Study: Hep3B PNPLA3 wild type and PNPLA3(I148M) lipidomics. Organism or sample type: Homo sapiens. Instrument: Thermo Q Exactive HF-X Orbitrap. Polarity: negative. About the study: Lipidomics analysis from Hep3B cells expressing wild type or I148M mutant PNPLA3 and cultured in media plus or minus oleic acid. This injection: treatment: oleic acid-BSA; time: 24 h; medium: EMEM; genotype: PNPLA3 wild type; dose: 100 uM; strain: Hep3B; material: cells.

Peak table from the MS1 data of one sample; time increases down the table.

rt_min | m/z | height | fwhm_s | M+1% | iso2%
17.29 | 918.6181 | 1.5e5 | 6 | 52 | -
17.29 | 1035.7641 | 1.1e5 | 8 | 63 | -
17.29 | 795.6356 | 7.3e4 | 14 | - | -
17.29 | 1065.6612 | 5.2e4 | 9 | - | -
17.29 | 1079.6285 | 5.0e4 | 18 | - | -
17.29 | 922.6901 | 3.9e4 | 24 | - | -
17.30 | 872.6384 | 1.9e5 | 21 | - | -
17.30 | 694.6323 | 1.9e5 | 6 | 53 | -
17.30 | 1057.6369 | 9.3e4 | 15 | - | -
17.30 | 778.6372 | 8.4e4 | 13 | - | -
17.30 | 1011.6404 | 5.9e4 | 12 | - | -
17.32 | 876.6439 | 1.6e5 | 5 | 61 | -
17.32 | 685.5060 | 7.7e4 | 62 | - | -
17.32 | 1674.3810 | 6.1e4 | 11 | 127 | 69
17.32 | 945.7280 | 4.7e4 | 16 | 79 | -
17.32 | 859.2425 | 4.1e4 | 8 | - | -
17.33 | 523.5096 | 1.9e5 | 162 | - | -
17.33 | 1063.6538 | 1.9e5 | 17 | - | -
17.33 | 1029.8679 | 1.3e5 | 7 | 30 | -
17.33 | 849.6620 | 1.1e5 | 14 | - | -
17.33 | 943.6528 | 8.2e4 | 13 | 80 | -
17.33 | 973.6708 | 7.7e4 | 15 | 71 | -
17.33 | 1125.6224 | 6.3e4 | 17 | - | -
17.33 | 891.6705 | 6.0e4 | 12 | - | -
17.33 | 982.6724 | 5.3e4 | 12 | - | -
17.35 | 991.9024 | 1.9e5 | 7 | 58 | 25
17.35 | 1059.8894 | 1.6e5 | 6 | 78 | 23
17.35 | 989.6501 | 1.5e5 | 13 | 48 | 21
17.35 | 896.6760 | 1.4e5 | 19 | 61 | -
17.35 | 1125.8495 | 1.2e5 | 6 | 84 | 42
17.35 | 1001.8427 | 1.1e5 | 8 | 61 | 56
17.35 | 1132.6437 | 7.6e4 | 12 | - | -
17.35 | 917.6503 | 6.2e4 | 12 | - | -
17.35 | 1041.6595 | 5.4e4 | 11 | - | -
17.35 | 1267.6164 | 5.3e4 | 15 | - | -
17.35 | 911.7063 | 5.0e4 | 13 | 63 | -
17.35 | 859.2296 | 4.6e4 | 14 | - | -
17.35 | 877.6888 | 4.0e4 | 11 | - | -
17.35 | 1261.5962 | 3.8e4 | 20 | - | -
17.36 | 821.6490 | 5.4e4 | 24 | - | -
17.36 | 1012.6486 | 4.4e4 | 14 | - | -
17.38 | 780.6344 | 2.0e5 | 5 | 38 | -
17.38 | 712.6465 | 1.9e5 | 5 | 38 | -
17.38 | 510.4972 | 1.2e5 | 77 | - | -
17.38 | 863.7039 | 8.7e4 | 13 | - | -
17.38 | 567.5362 | 5.0e4 | 127 | - | -
17.39 | 1208.8257 | 3.1e5 | 5 | 58 | 26
17.39 | 664.6251 | 2.6e5 | 5 | 56 | 22
17.39 | 1064.6575 | 1.3e5 | 17 | - | -
17.39 | 1131.6410 | 1.1e5 | 17 | - | -
17.39 | 811.5815 | 8.3e4 | 50 | - | -
17.39 | 1058.6405 | 6.0e4 | 11 | - | -
17.39 | 1199.6286 | 5.6e4 | 21 | - | -
17.39 | 876.6843 | 5.2e4 | 20 | - | -
17.39 | 1193.6101 | 4.6e4 | 15 | 74 | -
17.40 | 732.6127 | 1.6e5 | 5 | 46 | -
17.40 | 214.4835 | 6.8e4 | 22 | - | -
17.40 | 986.7586 | 4.5e4 | 4 | - | -
17.42 | 670.5915 | 3.2e5 | 7 | 48 | 35
17.42 | 697.6105 | 1.8e5 | 7 | 58 | 30
17.42 | 269.2124 | 4.1e4 | 24 | - | -
17.43 | 634.6144 | 1.9e5 | 7 | 36 | -
17.43 | 826.6334 | 1.4e5 | 8 | 65 | -
17.43 | 794.5968 | 1.2e5 | 7 | 79 | 35
17.45 | 710.6267 | 1.1e5 | 4 | 50 | -
17.45 | 668.6205 | 9.7e4 | 5 | 42 | -
17.45 | 778.6136 | 7.5e4 | 4 | - | -
17.45 | 736.6106 | 4.8e4 | 4 | - | -
17.46 | 509.4938 | 2.8e5 | 120 | - | -
17.48 | 1378.1079 | 1.1e5 | 9 | 118 | -
17.48 | 1300.0908 | 5.1e4 | 5 | 64 | 48
17.48 | 457.3884 | 4.2e4 | 5 | - | -
17.49 | 248.9450 | 4.4e4 | 25 | - | -
17.51 | 662.6097 | 6.7e4 | 4 | - | -
17.51 | 1290.1516 | 4.6e4 | 6 | 125 | -
17.52 | 764.6063 | 4.0e4 | 7 | 66 | -
17.54 | 870.7044 | 8.2e4 | 7 | - | -
17.54 | 694.6350 | 7.8e4 | 5 | - | -
17.57 | 862.6544 | 5.3e4 | 26 | - | -
17.60 | 792.6187 | 6.0e4 | 4 | - | -
17.60 | 1046.7721 | 4.0e4 | 7 | 60 | -
17.61 | 866.6645 | 1.2e5 | 29 | - | -
17.63 | 706.6359 | 3.0e5 | 5 | 53 | 12
17.63 | 774.6229 | 2.5e5 | 5 | 45 | 16
17.63 | 814.6354 | 1.0e5 | 7 | 59 | 25
17.64 | 852.6493 | 1.3e5 | 7 | 57 | -
17.66 | 784.6225 | 1.3e5 | 7 | 51 | -
17.66 | 758.6083 | 7.4e4 | 7 | 57 | -
17.69 | 710.6219 | 1.4e5 | 6 | 67 | 41
17.69 | 834.6279 | 1.0e5 | 6 | 60 | -
17.69 | 737.6411 | 9.7e4 | 6 | 64 | -
17.71 | 674.6458 | 4.4e4 | 5 | - | -
17.72 | 652.6252 | 3.5e5 | 6 | 42 | 9
17.72 | 720.6135 | 2.6e5 | 5 | 46 | 9
17.72 | 867.6685 | 6.9e4 | 30 | - | -
17.72 | 704.6571 | 4.1e4 | 5 | - | -
17.72 | 766.6015 | 4.0e4 | 4 | - | -
17.74 | 747.6150 | 1.5e5 | 14 | - | -
17.74 | 1085.7807 | 5.9e4 | 8 | 90 | -
17.75 | 750.6240 | 1.1e5 | 5 | 38 | -
17.75 | 682.6367 | 9.9e4 | 7 | 50 | -
17.75 | 985.7476 | 6.2e4 | 12 | - | -
17.80 | 786.6385 | 7.6e4 | 8 | 71 | -
17.83 | 1105.7655 | 1.2e5 | 6 | 63 | -
17.83 | 1079.7519 | 5.1e4 | 6 | - | -
17.86 | 214.4791 | 8.4e4 | 7 | - | -
17.86 | 1173.7531 | 5.8e4 | 6 | - | -
17.86 | 248.8883 | 4.3e4 | 45 | - | -
17.86 | 265.1479 | 3.9e4 | 44 | - | -
17.88 | 854.6641 | 1.9e5 | 7 | 57 | -
17.88 | 236.9300 | 1.5e5 | 219 | - | -
17.88 | 368.9615 | 1.2e5 | 77 | - | -
17.88 | 230.9313 | 8.8e4 | 148 | - | -
17.88 | 656.8856 | 6.0e4 | 47 | - | -
17.88 | 470.9718 | 4.7e4 | 10 | - | -
17.88 | 582.8805 | 4.4e4 | 73 | - | -
17.88 | 1417.9150 | 4.3e4 | 10 | - | -
17.88 | 721.5866 | 4.1e4 | 53 | - | -
17.89 | 747.6319 | 2.6e5 | 4 | - | -
17.89 | 780.6727 | 1.0e5 | 5 | 56 | -
17.89 | 214.4820 | 9.4e4 | 12 | - | -
17.89 | 588.8977 | 8.3e4 | 34 | - | -
17.89 | 668.6125 | 7.8e4 | 5 | - | -
17.89 | 792.6176 | 7.8e4 | 5 | - | -
17.89 | 1345.2722 | 7.8e4 | 4 | - | -
17.89 | 1334.2434 | 6.9e4 | 4 | 107 | -
17.89 | 536.8841 | 5.0e4 | 42 | - | -
17.89 | 402.9845 | 3.9e4 | 19 | - | -
17.91 | 884.7207 | 1.4e5 | 6 | - | -
17.91 | 204.9399 | 1.1e5 | 190 | - | -
17.91 | 1393.9161 | 8.7e4 | 11 | 89 | -
17.91 | 875.7135 | 6.4e4 | 16 | - | -
17.91 | 688.9570 | 5.1e4 | 7 | - | -
17.91 | 203.9406 | 4.9e4 | 120 | - | -
17.91 | 846.6772 | 4.8e4 | 12 | - | -
17.91 | 728.5569 | 3.9e4 | 5 | - | -
17.95 | 873.7073 | 2.8e5 | 19 | - | -
17.95 | 682.6366 | 4.9e4 | 4 | - | -
17.97 | 1443.9306 | 4.2e4 | 12 | - | -
18.00 | 843.5925 | 1.8e5 | 68 | - | -
18.00 | 719.5864 | 9.4e4 | 118 | - | -
18.01 | 874.7109 | 1.6e5 | 20 | - | -
18.03 | 802.6331 | 9.1e4 | 7 | 60 | -
18.06 | 896.6357 | 1.1e5 | 6 | 62 | 16
18.08 | 524.5129 | 8.3e4 | 111 | - | -
18.09 | 720.6518 | 1.6e5 | 5 | 47 | -
18.09 | 788.6391 | 1.3e5 | 5 | 62 | -
18.09 | 1107.8896 | 3.9e4 | 6 | - | -
18.11 | 776.6392 | 1.0e5 | 6 | - | -
18.11 | 1039.9034 | 5.2e4 | 8 | 61 | -
18.13 | 1343.9009 | 1.4e5 | 11 | 73 | 33
18.13 | 708.6520 | 1.2e5 | 6 | - | -
18.13 | 234.9292 | 8.2e4 | 114 | - | -
18.15 | 348.9540 | 5.6e4 | 25 | - | -
18.17 | 666.6412 | 9.8e4 | 5 | 41 | -
18.17 | 734.6290 | 5.4e4 | 4 | - | -
18.17 | 248.8883 | 4.1e4 | 19 | - | -
18.19 | 696.6518 | 1.9e5 | 6 | 41 | -
18.19 | 764.6398 | 1.2e5 | 6 | 58 | -
18.19 | 1469.9453 | 5.7e4 | 18 | 96 | -
18.20 | 1420.9349 | 1.2e5 | 12 | - | -
18.20 | 1392.9017 | 7.5e4 | 9 | - | -
18.22 | 520.9100 | 2.3e5 | 69 | - | -
18.22 | 684.4558 | 5.0e4 | 8 | 82 | -
18.23 | 720.5898 | 5.5e4 | 73 | - | -
18.25 | 1391.8984 | 8.8e4 | 9 | - | -
18.30 | 1553.8906 | 4.0e4 | 8 | 94 | -
18.31 | 1417.9151 | 2.0e5 | 8 | 82 | -
18.31 | 1446.9509 | 2.0e5 | 12 | - | -
18.31 | 1485.9036 | 7.3e4 | 9 | 88 | 43
18.31 | 697.4638 | 7.1e4 | 12 | 118 | -
18.31 | 823.6250 | 4.2e4 | 22 | - | -
18.33 | 776.6392 | 2.6e5 | 6 | 73 | 31
18.33 | 698.6226 | 6.2e4 | 4 | 61 | -
18.33 | 1467.9310 | 4.7e4 | 9 | 81 | -
18.37 | 1445.9452 | 2.3e5 | 15 | - | -
18.37 | 696.6519 | 1.6e5 | 5 | 52 | -
18.37 | 764.6403 | 6.7e4 | 5 | - | -
18.42 | 1443.9304 | 2.6e5 | 9 | 76 | -
18.42 | 887.7227 | 2.0e5 | 20 | - | -
18.42 | 762.6006 | 2.0e5 | 84 | - | -
18.42 | 710.4714 | 1.3e5 | 5 | 63 | -
18.42 | 942.7178 | 8.2e4 | 21 | 60 | -
18.42 | 1511.9172 | 7.5e4 | 9 | 95 | 39
18.42 | 706.6726 | 6.0e4 | 4 | 71 | -
18.42 | 1579.9045 | 5.4e4 | 8 | 82 | -
18.42 | 214.4788 | 5.1e4 | 4 | - | -
18.43 | 1065.8108 | 9.0e4 | 6 | 71 | 35
18.46 | 763.6041 | 1.0e5 | 88 | - | -
18.48 | 1039.7950 | 3.1e5 | 6 | 64 | 25
18.48 | 1471.9616 | 1.8e5 | 16 | 83 | -
18.48 | 888.7258 | 1.3e5 | 22 | 34 | -
18.48 | 874.6928 | 5.0e4 | 21 | - | -
18.48 | 1107.7825 | 4.8e4 | 5 | - | -
18.48 | 842.6657 | 4.5e4 | 9 | 59 | -
18.49 | 1383.9330 | 1.1e5 | 9 | 97 | 36
18.51 | 248.9725 | 2.5e5 | 195 | - | -
18.51 | 537.5253 | 2.5e5 | 117 | 43 | -
18.51 | 820.7398 | 9.2e4 | 5 | 48 | -
18.51 | 818.7253 | 6.5e4 | 5 | - | -
18.51 | 723.4787 | 6.2e4 | 8 | 53 | -
18.51 | 248.8892 | 5.1e4 | 16 | - | -
18.52 | 1013.7794 | 7.5e4 | 11 | 58 | -
18.54 | 1469.9455 | 1.5e5 | 9 | 78 | -
18.54 | 248.9482 | 5.3e4 | 9 | - | -
18.54 | 1537.9313 | 5.3e4 | 9 | 98 | 57
18.55 | 1450.9739 | 1.7e5 | 8 | 23 | -
18.57 | 723.9810 | 6.1e4 | 8 | - | -
18.57 | 846.7554 | 4.2e4 | 10 | 72 | -
18.58 | 1409.9500 | 1.9e5 | 9 | 98 | 50
18.60 | 748.6460 | 2.0e5 | 4 | 51 | -
18.60 | 249.0342 | 4.5e4 | 32 | - | -
18.61 | 1345.9165 | 7.2e4 | 13 | 98 | 48
18.63 | 685.4643 | 3.8e4 | 9 | - | -
18.64 | 890.6860 | 6.2e4 | 21 | 69 | -
18.66 | 916.7021 | 1.0e5 | 33 | - | -
18.66 | 1393.9145 | 9.8e4 | 11 | 82 | -
18.66 | 848.6756 | 6.3e4 | 32 | - | -
18.67 | 722.6672 | 2.9e5 | 8 | 57 | 16
18.67 | 790.6551 | 1.5e5 | 8 | 57 | 19
18.67 | 1435.9681 | 1.2e5 | 10 | 140 | 50
18.67 | 1497.9731 | 6.9e4 | 16 | 103 | -
18.70 | 736.5851 | 1.1e5 | 127 | - | -
18.70 | 917.7055 | 5.6e4 | 28 | 40 | -
18.71 | 1419.9303 | 3.8e5 | 11 | 78 | -
18.71 | 1555.9040 | 6.1e4 | 10 | 117 | 60
18.71 | 1011.8119 | 5.2e4 | 18 | - | -
18.71 | 812.5853 | 4.5e4 | 53 | - | -
18.73 | 1487.9171 | 1.0e5 | 11 | 105 | 50
18.74 | 698.4714 | 1.2e5 | 9 | 77 | -
18.74 | 595.5675 | 4.8e4 | 92 | - | -
18.77 | 737.5807 | 8.9e4 | 132 | 49 | -
18.77 | 715.6129 | 7.6e4 | 113 | - | -
18.77 | 1650.9107 | 4.2e4 | 10 | - | -
18.79 | 735.5817 | 2.1e5 | 155 | - | -
18.79 | 1581.9202 | 1.1e5 | 10 | 96 | 42
18.79 | 702.5873 | 8.3e4 | 28 | - | -
18.79 | 742.6320 | 5.3e4 | 147 | - | -
18.79 | 795.6355 | 5.1e4 | 62 | - | -
18.79 | 820.7410 | 4.8e4 | 5 | - | -
18.80 | 1473.9764 | 3.4e5 | 16 | 93 | -
18.80 | 747.6162 | 2.0e5 | 135 | - | -
18.80 | 711.4791 | 1.6e5 | 10 | 102 | -
18.80 | 1495.9617 | 5.9e4 | 10 | 106 | -
18.80 | 821.7440 | 5.0e4 | 8 | - | -
18.82 | 1513.9330 | 1.6e5 | 10 | 107 | 53
18.82 | 846.7559 | 9.5e4 | 6 | 61 | -
18.82 | 744.5978 | 5.5e4 | 67 | - | -
18.82 | 1507.9144 | 4.5e4 | 9 | 95 | 66
18.82 | 249.0336 | 4.2e4 | 13 | - | -
18.82 | 577.5566 | 3.9e4 | 13 | - | -
18.83 | 859.5878 | 3.5e5 | 79 | 66 | 28
18.83 | 834.7561 | 1.5e5 | 5 | 56 | -
18.83 | 839.6186 | 1.1e5 | 62 | 65 | 47
18.83 | 1649.9085 | 5.4e4 | 10 | - | -
18.83 | 582.5307 | 5.0e4 | 20 | - | -
18.83 | 856.6804 | 4.2e4 | 11 | - | -
18.83 | 902.7432 | 4.1e4 | 4 | - | -
18.85 | 473.2825 | 1.1e5 | 23 | 46 | -
18.85 | 727.5997 | 5.7e4 | 41 | 52 | -
18.85 | 462.3226 | 4.6e4 | 30 | - | -
18.86 | 610.5614 | 5.3e4 | 117 | - | -
18.86 | 659.4541 | 4.0e4 | 38 | - | -
18.89 | 1385.9485 | 1.1e5 | 11 | 74 | 42
18.89 | 1607.9350 | 7.1e4 | 9 | 117 | -
18.89 | 297.1622 | 4.9e4 | 22 | - | -
18.91 | 1471.9615 | 3.9e5 | 9 | 86 | -
18.91 | 1539.9480 | 1.2e5 | 10 | 86 | 48
18.91 | 214.4790 | 5.4e4 | 12 | - | -
18.91 | 1534.9364 | 4.4e4 | 6 | - | -
18.92 | 724.4868 | 1.2e5 | 9 | 92 | -
18.94 | 741.5690 | 4.4e4 | 66 | - | -
18.94 | 1675.9225 | 4.0e4 | 10 | 83 | -
18.97 | 1411.9644 | 3.0e5 | 9 | 87 | 41
18.97 | 248.9724 | 2.4e5 | 36 | - | -
18.98 | 1433.9452 | 6.6e4 | 8 | 70 | -
19.03 | 1476.9973 | 3.0e5 | 22 | - | -
19.03 | 1459.9608 | 5.3e4 | 8 | - | -
19.04 | 1437.9807 | 2.7e5 | 9 | 102 | 39
19.04 | 1498.9791 | 5.6e4 | 17 | 110 | -
19.06 | 520.9099 | 2.6e5 | 12 | 11 | -
19.07 | 1460.9647 | 5.4e4 | 8 | - | -
19.08 | 1347.9302 | 5.0e4 | 13 | 92 | -
19.10 | 1422.9493 | 2.1e5 | 12 | - | -
19.10 | 846.7562 | 1.3e5 | 8 | 66 | -
19.10 | 820.7407 | 1.1e5 | 5 | 53 | -
19.10 | 1489.9356 | 7.6e4 | 18 | 86 | -
19.10 | 216.9806 | 4.0e4 | 28 | - | -
19.12 | 1373.9478 | 2.8e5 | 12 | 86 | 43
19.12 | 551.5409 | 2.2e5 | 85 | - | -
19.12 | 699.4790 | 8.9e4 | 11 | 73 | -
19.12 | 822.7551 | 7.8e4 | 5 | 65 | -
19.12 | 1557.9223 | 5.4e4 | 15 | 86 | 59
19.12 | 248.9481 | 5.2e4 | 21 | - | -
19.13 | 761.6045 | 4.2e4 | 34 | - | -
19.13 | 1464.0009 | 3.9e4 | 9 | - | -
19.15 | 1421.9462 | 2.7e5 | 12 | - | -
19.15 | 916.7576 | 9.0e4 | 5 | - | -
19.16 | 712.9886 | 1.7e5 | 11 | - | -
19.16 | 485.4197 | 1.1e5 | 61 | - | -
19.16 | 1583.9358 | 9.7e4 | 11 | 97 | -
19.16 | 552.5443 | 9.2e4 | 84 | - | -
19.16 | 1509.9290 | 5.1e4 | 10 | - | -
19.16 | 243.1601 | 4.3e4 | 36 | - | -
19.17 | 748.6189 | 5.1e4 | 97 | - | -
19.17 | 1491.9402 | 4.1e4 | 17 | - | -
19.19 | 1515.9485 | 1.7e5 | 10 | 98 | 59
19.19 | 541.4836 | 1.1e5 | 63 | - | -
19.19 | 757.6465 | 4.7e4 | 54 | - | -
19.19 | 1561.9482 | 4.6e4 | 9 | 92 | -
19.19 | 1651.9238 | 4.4e4 | 9 | 109 | -
19.20 | 248.9724 | 2.5e5 | 10 | - | -
19.20 | 712.4871 | 2.1e5 | 10 | 38 | -
19.20 | 579.5722 | 1.9e5 | 97 | - | -
19.20 | 483.4418 | 8.6e4 | 61 | - | -
19.20 | 1510.9369 | 5.0e4 | 10 | 58 | -
19.20 | 1577.9182 | 4.2e4 | 8 | - | -
19.22 | 293.1759 | 3.3e5 | 196 | - | -
19.22 | 565.5564 | 2.5e5 | 85 | 49 | 15
19.22 | 481.3322 | 1.3e5 | 45 | 33 | -
19.22 | 639.5930 | 1.2e5 | 72 | - | -
19.22 | 513.4514 | 1.1e5 | 70 | 47 | -
19.22 | 236.1051 | 9.2e4 | 43 | - | -
19.22 | 214.4820 | 8.2e4 | 25 | - | -
19.22 | 457.3883 | 7.8e4 | 71 | 34 | -
19.22 | 455.4106 | 6.1e4 | 83 | - | -
19.22 | 290.8655 | 5.2e4 | 18 | - | -
19.23 | 499.4354 | 2.9e5 | 90 | 40 | -
19.23 | 556.5014 | 1.7e5 | 74 | - | -
19.23 | 569.5147 | 7.6e4 | 40 | - | -
19.23 | 623.5988 | 4.4e4 | 32 | - | -
19.23 | 1531.9190 | 4.0e4 | 12 | 106 | -
19.25 | 1609.9505 | 8.3e4 | 12 | 100 | 78
19.25 | 1677.9383 | 5.5e4 | 12 | 65 | 56
19.25 | 1535.9434 | 4.6e4 | 13 | 80 | -
19.26 | 583.5299 | 3.3e5 | 71 | - | -
19.26 | 725.4949 | 2.3e5 | 8 | 79 | -
19.26 | 1541.9631 | 1.4e5 | 12 | 110 | 60
19.26 | 329.2333 | 4.3e4 | 42 | - | -
19.26 | 486.4227 | 4.3e4 | 66 | - | -
19.28 | 708.6885 | 5.2e4 | 4 | - | -
19.29 | 862.6849 | 6.2e4 | 4 | - | -
19.29 | 525.4707 | 4.7e4 | 20 | - | -
19.29 | 1388.9661 | 4.5e4 | 12 | - | -
19.31 | 1294.1257 | 6.7e4 | 5 | - | -
19.31 | 398.3720 | 3.9e4 | 43 | - | -
19.34 | 1413.9796 | 1.7e5 | 12 | 89 | 38
19.34 | 1387.9633 | 4.8e4 | 12 | - | -
19.35 | 1500.9943 | 4.8e4 | 12 | - | -
19.35 | 239.1287 | 4.4e4 | 52 | - | -
19.38 | 1479.0128 | 1.9e5 | 24 | - | -
19.38 | 1461.9770 | 4.9e4 | 9 | - | -
19.38 | 716.6166 | 4.4e4 | 53 | - | -
19.40 | 442.8939 | 4.3e4 | 13 | - | -
19.40 | 1435.9632 | 4.2e4 | 9 | - | -
19.41 | 1439.9953 | 2.8e5 | 9 | 78 | 38
19.41 | 848.7719 | 9.2e4 | 4 | 57 | -
19.41 | 288.1398 | 7.0e4 | 49 | - | -
19.41 | 226.9110 | 4.9e4 | 94 | - | -
19.41 | 248.9797 | 4.5e4 | 8 | - | -
19.41 | 604.8719 | 4.3e4 | 8 | - | -
19.41 | 1481.0183 | 4.0e4 | 8 | - | -
19.43 | 822.7568 | 7.0e4 | 4 | 54 | -
19.43 | 1462.9809 | 4.8e4 | 9 | - | -
19.44 | 249.0300 | 8.2e4 | 21 | - | -
19.44 | 248.8855 | 7.1e4 | 35 | - | -
19.44 | 656.8855 | 5.8e4 | 10 | - | -
19.44 | 374.9066 | 5.5e4 | 12 | - | -
19.44 | 624.8686 | 4.1e4 | 12 | - | -
19.46 | 248.9722 | 2.8e5 | 11 | - | -
19.46 | 504.9364 | 7.5e4 | 8 | - | -
19.48 | 587.4714 | 4.0e4 | 20 | - | -
19.50 | 1466.0116 | 5.2e4 | 11 | 84 | -
19.50 | 1592.3765 | 5.0e4 | 6 | 137 | 63
19.51 | 1375.9638 | 2.0e5 | 12 | 72 | 37
19.51 | 975.9071 | 4.6e4 | 6 | - | -
19.51 | 668.6267 | 4.1e4 | 15 | - | -
19.51 | 687.4830 | 4.0e4 | 10 | - | -
19.53 | 995.8762 | 1.7e5 | 6 | 66 | 27
19.53 | 713.9964 | 1.0e5 | 14 | - | -
19.53 | 1653.9387 | 4.1e4 | 8 | - | -
19.55 | 1517.9634 | 1.2e5 | 13 | 78 | 44
19.55 | 1432.0071 | 7.5e4 | 12 | - | -
19.55 | 1587.9590 | 4.0e4 | 8 | - | -
19.56 | 607.6036 | 1.5e5 | 115 | - | -
19.56 | 723.6862 | 4.2e4 | 36 | - | -
19.57 | 555.4982 | 3.8e5 | 88 | - | -
19.59 | 611.5615 | 1.9e5 | 91 | 54 | -
19.59 | 713.4950 | 1.2e5 | 12 | 41 | -
19.59 | 294.1792 | 7.3e4 | 112 | - | -
19.59 | 1491.9531 | 5.9e4 | 12 | - | -
19.59 | 426.4036 | 4.8e4 | 76 | - | -
19.60 | 1543.9786 | 1.4e5 | 12 | 83 | 44
19.60 | 471.4039 | 5.7e4 | 69 | - | -
19.62 | 584.5331 | 1.3e5 | 60 | - | -
19.62 | 640.5953 | 7.0e4 | 20 | - | -
19.62 | 221.1543 | 6.3e4 | 76 | - | -
19.62 | 1585.9503 | 6.1e4 | 13 | 112 | -
19.62 | 290.8656 | 5.3e4 | 16 | - | -
19.62 | 1679.9526 | 4.9e4 | 6 | 109 | -
